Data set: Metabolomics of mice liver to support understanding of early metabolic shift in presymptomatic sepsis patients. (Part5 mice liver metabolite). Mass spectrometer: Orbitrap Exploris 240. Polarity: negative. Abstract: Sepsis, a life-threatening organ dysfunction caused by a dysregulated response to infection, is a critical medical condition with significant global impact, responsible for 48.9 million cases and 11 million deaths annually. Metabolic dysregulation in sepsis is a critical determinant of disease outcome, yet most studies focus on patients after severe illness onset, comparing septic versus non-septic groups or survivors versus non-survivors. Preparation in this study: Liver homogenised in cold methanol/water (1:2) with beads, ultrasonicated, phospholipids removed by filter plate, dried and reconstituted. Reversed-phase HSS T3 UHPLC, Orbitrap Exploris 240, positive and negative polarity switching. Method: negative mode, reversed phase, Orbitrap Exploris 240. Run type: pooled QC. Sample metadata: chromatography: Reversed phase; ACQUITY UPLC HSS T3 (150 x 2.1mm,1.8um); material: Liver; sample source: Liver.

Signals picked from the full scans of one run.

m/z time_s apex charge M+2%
172.830 70 1.6e5 - -
233.971 70 1.2e5 - -
201.052 70 1.1e5 - -
126.881 70 7.2e4 - -
391.902 70 5.2e4 - -
558.065 71 2.5e5 1 -
274.141 71 1.3e5 - -
285.990 71 1.3e5 - -
198.061 71 1.2e5 - -
299.919 71 1.0e5 - -
159.030 71 7.4e4 - -
74.025 71 2.7e5 - -
225.100 71 9.7e4 - -
576.076 71 9.3e4 - -
118.993 71 9.1e4 - -
225.897 71 5.9e4 - -
163.025 72 1.5e5 - -
258.979 72 1.4e5 - -
75.009 73 2.3e5 - -
325.125 73 2.1e5 - -
217.040 73 1.2e5 - -
184.073 73 6.2e4 - -
87.009 73 2.5e5 - -
323.979 73 2.5e5 - -
116.929 73 2.3e5 - -
211.001 73 2.0e5 - -
286.974 73 1.8e5 - -
277.033 73 1.7e5 - -
326.110 73 1.5e5 - -
171.041 73 1.4e5 - -
304.870 73 1.1e5 - -
203.087 73 9.8e4 - -
286.989 73 7.7e4 - -
346.034 73 6.4e4 - -
278.982 73 5.5e4 - -
158.939 73 4.6e4 - -
83.014 73 4.2e4 - -
182.066 73 4.1e4 - -
245.971 74 2.5e5 - -
546.173 74 2.4e5 - -
300.040 74 2.4e5 - -
149.046 74 2.3e5 - -
273.979 74 2.3e5 - -
370.026 74 2.0e5 - -
316.739 74 1.9e5 - -
259.105 74 1.9e5 - -
379.021 74 1.7e5 - -
85.030 74 1.7e5 - -
275.045 74 1.7e5 - -
135.030 74 1.5e5 - -
370.115 74 1.5e5 - -
403.037 74 1.4e5 - -
424.032 74 1.2e5 - -
348.859 74 1.2e5 - -
218.043 74 1.2e5 - -
362.875 74 9.8e4 - -
167.952 74 9.2e4 - -
275.125 74 8.0e4 - -
314.984 74 7.2e4 - -
73.030 74 6.5e4 - -
304.071 74 5.2e4 - -
220.040 74 4.2e4 - -
339.838 75 2.6e5 - -
277.973 75 2.6e5 - -
412.031 75 2.4e5 - -
181.072 75 1.4e5 - -
228.799 75 1.3e5 - -
295.025 75 1.1e5 - -
217.048 75 1.0e5 - -
260.136 75 8.8e4 - -
306.969 75 8.4e4 - -
247.810 75 8.4e4 - -
341.835 75 8.0e4 - -
343.995 75 6.8e4 - -
219.046 75 4.8e4 - -
171.947 75 4.3e4 - -
242.052 75 1.5e5 - -
249.020 75 1.2e5 - -
275.054 75 1.0e5 - -
267.030 75 9.9e4 - -
187.038 75 8.7e4 - -
247.041 76 2.8e5 - -
339.110 76 1.8e5 - -
151.061 76 1.8e5 - -
397.116 76 1.7e5 - -
162.983 76 1.3e5 - -
120.013 76 8.9e4 - -
102.934 76 6.8e4 - -
197.067 76 5.4e4 - -
229.047 76 4.6e4 - -
221.025 76 4.4e4 - -
261.979 76 4.1e4 - -
260.089 77 1.8e5 1 -
194.103 77 1.6e5 - -
159.870 77 1.4e5 - -
308.099 77 1.4e5 - -
178.881 77 8.4e4 - -
162.077 77 8.1e4 - -
230.126 77 5.2e4 - -
239.950 77 4.6e4 - -
315.947 77 5.2e4 - -
339.898 78 2.4e5 - -
341.895 78 2.2e5 - -
313.950 78 1.7e5 - -
164.039 78 1.6e5 - -
180.974 78 1.2e5 - -
307.915 78 1.0e5 - -
387.115 78 8.1e4 - -
297.955 78 7.3e4 - -
174.088 78 7.2e4 - -
131.083 78 6.8e4 - -
343.892 78 6.0e4 - -
301.926 78 5.9e4 - -
272.054 78 5.6e4 - -
350.070 78 4.1e4 - -
197.808 79 2.7e5 - -
195.811 79 2.3e5 - -
244.142 79 2.2e5 - -
333.932 79 2.0e5 - -
255.822 79 1.3e5 - -
293.013 79 1.2e5 - -
183.848 79 1.2e5 - -
199.805 79 1.1e5 - -
335.929 79 1.0e5 - -
277.905 79 9.3e4 - -
275.002 79 9.3e4 - -
242.079 79 9.2e4 - -
185.845 79 7.9e4 - -
357.104 79 7.1e4 - -
214.997 79 6.2e4 - -
158.847 79 5.7e4 - -
259.816 79 4.1e4 - -
377.086 79 3.9e4 - -
247.963 79 1.8e5 - -
257.819 79 1.2e5 - -
177.041 79 9.1e4 - -
168.836 79 8.1e4 - -
172.830 79 7.9e4 - -
271.915 79 6.5e4 - -
293.968 79 5.7e4 - -
189.858 79 5.6e4 - -
265.015 79 5.0e4 - -
296.917 79 3.9e4 - -
308.971 80 2.6e5 - -
220.083 80 2.5e5 1 -
216.099 80 2.3e5 - -
344.948 80 2.1e5 - -
145.062 80 1.5e5 - -
319.000 80 1.3e5 - -
346.945 80 1.2e5 - -
266.088 80 9.3e4 - -
310.968 80 8.5e4 - -
380.924 80 7.4e4 - -
382.921 80 6.9e4 - -
365.085 80 5.1e4 - -
174.829 80 4.4e4 - -
387.986 80 4.3e4 - -
384.072 80 4.1e4 - -
110.985 81 2.5e5 - -
345.864 81 2.5e5 1 78
175.072 81 2.1e5 - -
233.078 81 1.8e5 1 -
274.919 81 1.6e5 - -
283.939 81 1.4e5 - -
170.833 81 1.2e5 - -
284.947 81 1.1e5 - -
313.881 81 9.4e4 - -
254.986 81 8.2e4 - -
349.856 81 6.3e4 - -
369.898 81 5.7e4 - -
290.172 81 5.5e4 - -
307.892 81 5.1e4 - -
368.059 81 2.5e5 1 -
152.002 81 2.3e5 - -
110.976 81 1.3e5 - -
179.928 82 2.8e5 - -
181.925 82 1.0e5 - -
225.934 82 9.9e4 - -
114.031 82 9.4e4 - -
254.935 82 6.1e4 - -
274.152 82 5.6e4 - -
97.004 82 4.6e4 - -
256.933 82 4.2e4 - -
219.899 82 4.1e4 - -
300.040 83 2.1e5 - -
189.957 83 1.7e5 - -
166.029 83 1.3e5 - -
134.988 83 9.7e4 - -
235.963 83 6.2e4 - -
161.004 83 5.6e4 - -
207.009 83 4.2e4 - -
289.115 83 3.9e4 - -
152.120 83 1.9e5 - -
126.881 83 1.8e5 - -
136.910 83 1.3e5 - -
170.871 83 1.2e5 - -
339.838 83 1.2e5 - -
128.878 83 1.1e5 - -
273.121 83 9.6e4 - -
105.019 83 7.3e4 - -
315.949 83 6.5e4 - -
334.011 83 4.3e4 - -
138.907 83 4.1e4 - -
146.082 84 2.5e5 - -
558.065 84 1.3e5 1 -
246.110 84 8.3e4 - -
215.067 84 6.6e4 - -
261.073 85 2.6e5 - -
187.861 85 1.0e5 - -
172.868 85 7.8e4 - -
274.859 85 7.2e4 - -
238.858 85 5.3e4 - -
207.837 85 2.3e5 - -
221.843 85 1.1e5 - -
219.863 85 1.1e5 - -
180.900 85 8.9e4 - -
336.859 85 7.2e4 - -
175.072 85 6.2e4 - -
465.787 85 5.0e4 - -
237.924 85 3.9e4 - -
205.840 86 2.4e5 - -
219.846 86 1.7e5 - -
233.078 86 1.6e5 - -
343.995 86 9.9e4 1 -
163.847 86 9.3e4 - -
161.850 86 9.3e4 - -
209.834 86 7.4e4 - -
187.874 86 6.8e4 - -
129.867 86 5.2e4 - -
189.870 86 4.7e4 - -
301.905 86 4.6e4 - -
476.003 87 1.9e5 1 30
486.032 87 1.2e5 1 -
501.951 87 1.1e5 - -
503.948 87 1.1e5 - -
302.147 87 1.0e5 - -
440.026 87 8.2e4 - -
441.034 87 7.9e4 - -
429.998 87 6.1e4 - -
161.046 87 2.9e5 1 -
219.099 87 2.5e5 - -
203.067 87 1.3e5 - -
400.092 87 8.9e4 - -
246.110 87 8.5e4 - -
185.057 87 6.9e4 - -
555.090 87 4.9e4 - -
283.078 88 2.4e5 1 -
259.986 88 2.3e5 - -
417.917 88 2.3e5 1 -
220.083 88 1.5e5 1 -
267.994 88 1.4e5 - -
142.051 88 1.2e5 - -
249.958 88 1.2e5 - -
239.930 88 1.1e5 - -
266.088 88 7.5e4 - -
258.979 88 6.6e4 - -
299.919 88 5.0e4 - -
215.997 88 4.5e4 - -
116.072 88 4.2e4 - -
371.911 88 4.1e4 - -
251.955 88 4.1e4 - -
384.073 88 4.1e4 - -
275.908 90 2.5e5 - -
247.962 90 1.6e5 - -
308.971 90 1.4e5 - -
319.000 90 1.4e5 - -
380.924 90 1.2e5 - -
365.005 90 1.1e5 1 -
119.035 90 1.0e5 - -
382.921 90 9.6e4 - -
310.968 90 4.6e4 - -
197.902 91 2.6e5 - -
354.976 91 2.5e5 1 28
219.846 91 1.9e5 - -
163.847 91 1.5e5 - -
161.850 91 1.4e5 - -
229.874 91 1.3e5 - -
209.834 91 1.3e5 - -
221.843 91 1.3e5 - -
195.811 91 1.0e5 - -
187.874 91 1.0e5 - -
257.819 91 1.0e5 - -
199.899 91 8.3e4 - -
148.879 91 7.4e4 - -
303.922 91 7.4e4 - -
189.870 91 5.9e4 - -
199.805 91 5.5e4 - -
123.878 91 5.4e4 - -
230.843 91 5.0e4 - -
348.941 91 5.0e4 - -
143.884 91 4.7e4 - -
305.918 91 4.4e4 - -
141.913 91 4.1e4 - -
137.899 91 2.5e5 - -
238.875 91 1.2e5 - -
219.863 91 1.1e5 - -
123.902 91 8.6e4 - -
129.867 91 7.8e4 - -
228.846 91 6.9e4 - -
153.913 91 6.9e4 - -
248.904 91 6.2e4 - -
271.895 91 5.8e4 - -
213.873 91 5.1e4 - -
165.844 91 4.5e4 - -
220.909 91 4.3e4 - -
240.872 91 4.3e4 - -
133.907 91 4.2e4 - -
293.885 91 4.1e4 - -
144.923 92 2.3e5 - -
233.930 92 1.9e5 - -
101.941 92 1.8e5 - -
173.926 92 1.7e5 - -
170.941 92 1.6e5 - -
85.947 92 1.1e5 - -
549.168 92 1.1e5 - -
119.908 92 8.9e4 - -
158.939 92 6.1e4 - -
352.854 92 5.4e4 - -
197.940 92 5.1e4 - -
200.933 92 4.4e4 - -
130.936 92 4.4e4 - -
114.949 92 4.4e4 - -
160.062 93 2.9e5 - -
427.087 93 2.4e5 - -
191.020 93 2.3e5 - -
232.931 93 2.2e5 - -
261.073 93 2.1e5 - -
188.941 93 1.8e5 - -
216.099 93 1.7e5 - -
203.068 93 1.5e5 - -
208.986 93 1.4e5 - -
130.062 93 1.3e5 - -
111.009 93 1.3e5 - -
479.000 93 1.2e5 - -
229.937 93 1.2e5 - -
157.931 93 1.1e5 - -
185.947 93 1.1e5 - -
142.999 93 1.1e5 - -
403.184 93 9.8e4 - -
175.942 93 9.6e4 - -
154.947 93 9.3e4 - -
143.952 93 9.2e4 - -
288.005 93 7.7e4 - -
299.098 93 7.6e4 - -
355.009 93 7.4e4 - -
196.941 93 6.9e4 - -
85.030 93 5.5e4 - -
253.093 93 5.3e4 - -
186.934 93 5.3e4 - -
128.035 93 4.3e4 - -
141.936 93 4.2e4 - -
277.976 93 3.9e4 - -
254.015 94 1.8e5 - -
287.002 94 1.6e5 - -
129.019 94 1.5e5 - -
289.937 94 1.1e5 - -
279.908 94 9.4e4 - -
112.988 94 8.3e4 - -
325.913 94 7.9e4 - -
253.131 94 6.8e4 - -
335.942 94 4.1e4 - -
315.885 94 2.1e5 - -
317.882 94 1.3e5 - -
215.937 95 1.1e5 - -
331.948 95 5.8e4 - -
257.879 96 1.5e5 - -
177.913 96 1.2e5 - -
222.911 96 9.5e4 - -
259.876 96 9.1e4 - -
232.939 96 8.1e4 - -
159.011 96 7.5e4 - -
71.014 96 6.4e4 - -
227.937 96 5.8e4 - -
390.870 96 5.4e4 - -
341.835 96 4.5e4 - -
125.018 96 1.4e5 - -
339.838 96 1.2e5 - -
228.081 96 9.4e4 - -
207.051 97 9.0e4 - -
102.934 98 6.0e4 - -
219.845 99 2.1e5 - -
221.842 99 1.3e5 - -
257.819 99 1.1e5 - -
255.822 99 9.9e4 - -
197.808 99 1.6e5 - -
173.926 99 1.4e5 - -
228.846 99 9.2e4 - -
99.926 99 5.4e4 - -
115.921 99 5.3e4 - -
141.912 99 4.8e4 - -
179.842 99 4.1e4 - -
163.847 100 2.5e5 - -
119.908 100 9.9e4 - -
165.844 100 8.2e4 - -
161.850 101 2.6e5 - -
144.923 101 1.8e5 - -
133.907 101 9.9e4 - -
85.947 101 9.7e4 - -
265.890 101 8.7e4 - -
101.934 101 6.1e4 - -
